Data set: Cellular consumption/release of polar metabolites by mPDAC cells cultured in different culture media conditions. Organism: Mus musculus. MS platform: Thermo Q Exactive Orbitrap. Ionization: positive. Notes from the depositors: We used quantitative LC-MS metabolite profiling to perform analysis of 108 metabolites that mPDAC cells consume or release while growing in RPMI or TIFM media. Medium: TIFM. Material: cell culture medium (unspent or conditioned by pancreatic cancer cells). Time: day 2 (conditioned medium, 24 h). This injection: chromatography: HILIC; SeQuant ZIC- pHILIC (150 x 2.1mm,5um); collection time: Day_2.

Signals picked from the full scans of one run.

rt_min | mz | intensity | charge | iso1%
6.69 | 97.533 | 3.3e5 | - | -
6.69 | 93.455 | 3.2e5 | - | -
6.69 | 206.245 | 3.1e5 | - | -
6.69 | 79.115 | 3.0e5 | - | -
6.69 | 71.804 | 2.2e5 | - | -
6.71 | 334.998 | 6.2e5 | - | -
6.71 | 586.862 | 4.6e5 | - | -
6.71 | 188.437 | 4.4e5 | - | -
6.71 | 301.951 | 4.0e5 | - | -
6.71 | 237.909 | 3.5e5 | - | -
6.71 | 136.105 | 3.4e5 | - | -
6.71 | 184.731 | 3.4e5 | - | -
6.71 | 90.043 | 3.2e5 | - | -
6.71 | 227.563 | 2.7e5 | - | -
6.71 | 96.145 | 2.4e5 | - | -
6.73 | 336.085 | 5.7e5 | - | -
6.73 | 85.261 | 3.1e5 | - | -
6.75 | 424.000 | 5.0e5 | - | -
6.75 | 140.037 | 4.9e5 | - | -
6.77 | 372.152 | 8.3e5 | - | -
6.77 | 257.149 | 4.0e5 | - | -
6.77 | 586.853 | 3.5e5 | - | -
6.78 | 418.140 | 8.4e5 | - | -
6.78 | 133.073 | 4.1e5 | - | -
6.78 | 395.818 | 1.8e5 | - | -
6.78 | 329.138 | 1.8e5 | - | -
6.80 | 332.097 | 9.5e5 | - | -
6.80 | 152.063 | 6.1e5 | - | -
6.80 | 422.128 | 4.6e5 | - | -
6.80 | 152.048 | 4.5e5 | - | -
6.80 | 150.041 | 3.4e5 | - | -
6.80 | 361.147 | 3.0e5 | - | -
6.80 | 74.024 | 1.6e5 | - | -
6.82 | 150.064 | 9.3e5 | - | -
6.82 | 150.076 | 5.5e5 | - | -
6.82 | 125.071 | 3.9e5 | - | -
6.82 | 102.055 | 2.5e5 | - | -
6.82 | 85.029 | 1.7e5 | - | -
6.84 | 286.098 | 3.9e5 | - | -
6.84 | 248.150 | 3.0e5 | - | -
